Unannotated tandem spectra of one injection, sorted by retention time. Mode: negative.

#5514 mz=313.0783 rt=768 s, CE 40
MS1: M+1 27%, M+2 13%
91.022:999 93.001:439 74.990:381 59.967:38

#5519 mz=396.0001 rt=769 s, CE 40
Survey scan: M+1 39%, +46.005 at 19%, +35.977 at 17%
90.933:999 70.631:894 57.758:866 98.012:841 85.484:823

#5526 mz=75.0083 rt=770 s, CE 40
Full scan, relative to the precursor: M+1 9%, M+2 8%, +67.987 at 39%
75.008:999 70.976:70

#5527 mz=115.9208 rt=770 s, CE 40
99.926:999 115.921:124 97.931:81 89.014:30

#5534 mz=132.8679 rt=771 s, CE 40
132.868:999 66.392:15 53.500:14 94.403:13

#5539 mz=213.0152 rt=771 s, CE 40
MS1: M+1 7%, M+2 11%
197.993:999 118.924:862 177.903:591 213.016:276 162.209:144 115.921:140 101.039:133 81.059:124

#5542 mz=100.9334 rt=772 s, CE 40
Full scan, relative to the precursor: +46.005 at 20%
100.933:999 83.931:8

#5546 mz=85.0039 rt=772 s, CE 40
85.004:999 57.993:27 70.065:19

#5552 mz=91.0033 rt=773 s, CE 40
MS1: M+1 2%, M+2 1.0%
65.014:999 56.314:701 81.746:654 52.749:639 71.665:615 72.501:593

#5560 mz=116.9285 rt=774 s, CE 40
116.929:999 99.926:348 100.926:8

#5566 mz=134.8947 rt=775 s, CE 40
134.895:999 99.926:72 70.091:5

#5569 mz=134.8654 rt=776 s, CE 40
134.866:999 99.926:162 92.026:12 65.014:12 95.074:12

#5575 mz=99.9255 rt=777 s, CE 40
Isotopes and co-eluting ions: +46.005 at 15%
99.926:999 97.931:38 54.911:7

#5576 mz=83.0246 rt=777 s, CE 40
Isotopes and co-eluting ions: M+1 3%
83.025:999 66.958:22 61.941:9

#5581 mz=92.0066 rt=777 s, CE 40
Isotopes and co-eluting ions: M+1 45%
65.014:999

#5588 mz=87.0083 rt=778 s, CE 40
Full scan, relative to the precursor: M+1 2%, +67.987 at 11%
87.009:999 53.844:137 73.553:122 50.151:111 75.615:103 51.119:101 52.829:100

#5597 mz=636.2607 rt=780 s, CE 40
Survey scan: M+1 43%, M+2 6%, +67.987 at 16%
116.929:999 99.926:73 505.671:18 140.042:15 519.988:15 61.956:14 100.018:13

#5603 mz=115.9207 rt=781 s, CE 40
99.926:999 115.921:97 97.931:85 89.014:31

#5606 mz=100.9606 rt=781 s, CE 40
100.961:999 83.931:32

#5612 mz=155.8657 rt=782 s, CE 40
155.865:999 58.412:141 134.750:135 54.226:134 79.425:127 63.608:124 66.284:123

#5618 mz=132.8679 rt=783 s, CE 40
132.868:999 64.937:10 95.005:10

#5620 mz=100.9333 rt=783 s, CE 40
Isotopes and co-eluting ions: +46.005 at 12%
100.933:999 83.931:11

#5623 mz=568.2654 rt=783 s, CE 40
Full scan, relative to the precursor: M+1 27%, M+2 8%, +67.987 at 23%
500.280:999 303.233:979 78.959:911 196.039:199 140.012:174 283.264:136 383.090:111 388.097:107 453.291:99 69.877:82

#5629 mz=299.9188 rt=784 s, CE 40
185.007:999 216.038:627 115.997:517

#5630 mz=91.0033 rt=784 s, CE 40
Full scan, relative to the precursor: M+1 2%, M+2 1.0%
65.014:999 75.575:721 63.063:674 79.143:657

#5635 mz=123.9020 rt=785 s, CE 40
123.902:999 85.661:222 94.980:222 78.552:207 61.315:207 61.170:197 51.386:197 72.269:194

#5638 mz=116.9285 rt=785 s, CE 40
116.929:999 99.926:386 100.926:13

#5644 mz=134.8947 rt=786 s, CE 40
134.895:999 99.926:103 65.014:12

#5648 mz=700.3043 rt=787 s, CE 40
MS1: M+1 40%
112.986:999 439.315:91 294.224:90 66.957:89 341.685:88

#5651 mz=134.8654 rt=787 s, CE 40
134.866:999 99.926:40

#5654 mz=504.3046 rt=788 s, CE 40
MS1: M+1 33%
279.234:999 78.959:443 504.309:186 168.043:42 417.880:31 224.070:28 76.073:22

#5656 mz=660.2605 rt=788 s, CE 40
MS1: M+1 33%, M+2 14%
116.929:999 99.926:59 92.081:18

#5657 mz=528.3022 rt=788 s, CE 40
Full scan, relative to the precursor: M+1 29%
78.959:999 303.232:928 255.183:238 528.305:234 210.089:214 210.116:198 229.816:184

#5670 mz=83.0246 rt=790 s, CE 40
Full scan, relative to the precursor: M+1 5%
83.025:999 68.001:17 66.959:13

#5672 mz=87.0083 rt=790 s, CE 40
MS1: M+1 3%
87.008:999 77.346:109 60.504:102 75.930:101

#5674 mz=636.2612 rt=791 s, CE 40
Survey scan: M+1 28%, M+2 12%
116.929:999 99.925:49 563.742:12 522.163:12

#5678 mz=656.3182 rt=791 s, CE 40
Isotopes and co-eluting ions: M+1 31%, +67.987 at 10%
112.986:999 450.451:173 544.991:169 597.497:167 55.944:146 185.837:143

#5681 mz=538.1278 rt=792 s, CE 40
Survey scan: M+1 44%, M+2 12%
99.926:999 331.465:221 118.924:220 141.762:219 372.573:218 253.218:218 75.351:198 86.222:193

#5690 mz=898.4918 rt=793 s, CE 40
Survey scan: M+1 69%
116.929:999 99.925:41 186.947:29 139.916:26 172.119:26 217.808:25 202.164:24

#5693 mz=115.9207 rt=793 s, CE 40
99.926:999 97.931:75 115.921:50 89.014:18

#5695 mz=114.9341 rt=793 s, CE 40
114.934:999 97.931:370 68.995:26 69.999:9 99.926:6

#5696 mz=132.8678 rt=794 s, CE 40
132.868:999 68.062:10 99.852:9 90.939:9

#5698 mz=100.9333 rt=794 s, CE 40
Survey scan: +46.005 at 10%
100.933:999 83.930:12 92.081:9

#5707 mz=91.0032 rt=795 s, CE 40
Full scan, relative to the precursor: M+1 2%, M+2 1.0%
65.014:999 86.485:723 75.903:694

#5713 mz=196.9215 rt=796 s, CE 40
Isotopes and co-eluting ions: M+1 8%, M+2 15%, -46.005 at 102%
94.926:999 68.995:846 181.002:784 92.087:588 85.896:462

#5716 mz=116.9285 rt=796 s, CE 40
116.929:999 99.926:350 100.925:10

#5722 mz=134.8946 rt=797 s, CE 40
134.895:999 99.926:83

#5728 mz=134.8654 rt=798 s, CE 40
134.866:999 99.926:161 65.014:11

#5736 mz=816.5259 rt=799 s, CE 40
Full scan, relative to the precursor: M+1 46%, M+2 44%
279.234:999 78.959:814 303.233:745 766.539:651 642.701:455 104.111:422 503.047:415

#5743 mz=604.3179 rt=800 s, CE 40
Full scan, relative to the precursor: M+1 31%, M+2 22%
78.959:999 554.324:855 329.249:367 322.800:214 507.455:199 75.920:155

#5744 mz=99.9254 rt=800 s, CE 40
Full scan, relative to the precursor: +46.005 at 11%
99.926:999 97.931:32

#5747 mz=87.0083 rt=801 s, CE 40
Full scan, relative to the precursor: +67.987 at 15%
87.008:999 67.724:133

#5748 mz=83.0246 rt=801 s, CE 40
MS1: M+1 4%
83.025:999 66.959:16 68.001:10

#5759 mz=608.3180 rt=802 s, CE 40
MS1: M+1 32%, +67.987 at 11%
112.986:999 255.233:39 312.693:25 247.200:21 99.941:20 57.994:19

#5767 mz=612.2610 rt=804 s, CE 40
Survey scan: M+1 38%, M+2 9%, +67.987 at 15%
116.929:999 99.926:57 117.929:11

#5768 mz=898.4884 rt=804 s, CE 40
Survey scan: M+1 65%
116.929:999 99.926:36 680.879:26 512.900:24 589.624:23 420.747:20 117.929:19 98.096:16

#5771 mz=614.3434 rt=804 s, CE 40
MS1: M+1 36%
116.929:999 117.929:886 329.249:878 554.324:778 78.959:416 118.926:229 279.890:218 143.042:192

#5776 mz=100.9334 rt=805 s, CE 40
100.933:999 83.930:13

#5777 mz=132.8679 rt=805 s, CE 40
132.868:999 65.014:8 113.103:8

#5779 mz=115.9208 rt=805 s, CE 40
99.926:999 97.931:80 115.921:39 89.014:21

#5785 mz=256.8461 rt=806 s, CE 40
116.929:999 99.926:38 92.088:30 155.972:30 58.982:30 213.108:30

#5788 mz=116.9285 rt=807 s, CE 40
116.929:999 99.926:349 100.926:12

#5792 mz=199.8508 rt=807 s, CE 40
199.853:999 99.926:804 52.880:148 64.635:138 71.428:136 60.638:123 61.445:112

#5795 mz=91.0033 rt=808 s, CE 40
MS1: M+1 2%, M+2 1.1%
65.014:999

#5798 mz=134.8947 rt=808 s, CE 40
134.895:999 99.926:82 92.025:6

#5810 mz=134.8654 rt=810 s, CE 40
134.866:999 99.926:173

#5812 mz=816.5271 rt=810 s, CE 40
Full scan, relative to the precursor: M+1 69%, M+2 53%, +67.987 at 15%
279.234:999 303.234:838 255.234:799 766.539:315 78.959:274 378.017:257 104.855:235 366.397:204 115.896:199

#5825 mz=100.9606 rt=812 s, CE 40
100.961:999 83.930:37 92.081:33

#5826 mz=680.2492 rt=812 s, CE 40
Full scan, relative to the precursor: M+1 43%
116.929:999 99.926:28 184.918:17 99.008:17 193.870:15

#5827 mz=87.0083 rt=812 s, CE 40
87.008:999 53.846:157 61.500:155 64.071:155 78.804:153

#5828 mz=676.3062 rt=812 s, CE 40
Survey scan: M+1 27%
112.986:999 140.422:65 108.651:57 108.118:57 234.974:55

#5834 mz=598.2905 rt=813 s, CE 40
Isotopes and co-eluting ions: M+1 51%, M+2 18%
102.957:999 418.367:174 153.887:132 555.512:129 86.938:120 79.944:96 61.084:92

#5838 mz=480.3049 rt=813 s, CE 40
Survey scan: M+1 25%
255.233:999 78.959:332 224.070:78 168.043:27 152.997:20 378.935:15 208.834:14 462.537:14 112.893:14

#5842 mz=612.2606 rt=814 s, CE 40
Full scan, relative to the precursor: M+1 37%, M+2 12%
116.929:999 99.926:61

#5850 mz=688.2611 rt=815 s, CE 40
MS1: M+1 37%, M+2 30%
90.933:999 102.934:446 146.923:425 78.959:86 130.940:80 226.008:57 163.947:47 54.968:45

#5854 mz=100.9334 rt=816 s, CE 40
100.933:999 83.930:18

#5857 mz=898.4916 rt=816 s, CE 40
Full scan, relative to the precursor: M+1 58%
116.929:999 99.925:37 842.671:23 710.195:22 293.115:18 134.079:15

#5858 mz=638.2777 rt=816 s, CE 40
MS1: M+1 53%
116.929:999 563.147:29 390.779:28 552.366:27 99.926:26

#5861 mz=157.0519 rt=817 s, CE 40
89.024:999 66.805:487 116.929:442 63.880:416 62.755:406

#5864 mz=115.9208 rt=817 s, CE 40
99.926:999 97.931:72 115.921:27 89.014:19

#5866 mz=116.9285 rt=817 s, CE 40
116.929:999 99.926:383 100.926:7

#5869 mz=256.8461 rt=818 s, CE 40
116.929:999 99.926:40 181.110:30 88.017:26 53.041:26

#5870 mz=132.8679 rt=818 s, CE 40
132.868:999 97.931:13 65.014:7

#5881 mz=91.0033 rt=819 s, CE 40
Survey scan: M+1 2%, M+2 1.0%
65.014:999 54.690:434 68.985:425

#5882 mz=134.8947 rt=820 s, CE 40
134.895:999 99.926:59

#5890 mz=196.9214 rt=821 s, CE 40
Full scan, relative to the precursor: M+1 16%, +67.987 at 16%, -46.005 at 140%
94.926:999 181.003:576 135.008:384 112.985:307 106.926:299 68.995:289 182.005:270 150.915:265 184.793:229 145.869:222 78.959:220 92.090:205

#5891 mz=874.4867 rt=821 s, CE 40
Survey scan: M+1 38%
116.929:999 429.864:47 719.127:46 114.890:43 409.257:43 91.963:42 65.018:42

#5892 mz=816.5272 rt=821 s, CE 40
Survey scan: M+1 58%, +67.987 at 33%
279.234:999 303.232:705 255.233:548 78.959:225 350.378:169 529.081:163

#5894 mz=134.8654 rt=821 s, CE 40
134.866:999 99.926:146

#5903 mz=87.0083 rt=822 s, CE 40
87.008:999 66.804:119 79.916:115 52.681:114

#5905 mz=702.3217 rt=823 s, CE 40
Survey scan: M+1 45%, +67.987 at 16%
112.986:999 353.222:117 291.879:105 72.952:89

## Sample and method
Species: Canis lupus familiaris
MS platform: Thermo Q Exactive Orbitrap
Sample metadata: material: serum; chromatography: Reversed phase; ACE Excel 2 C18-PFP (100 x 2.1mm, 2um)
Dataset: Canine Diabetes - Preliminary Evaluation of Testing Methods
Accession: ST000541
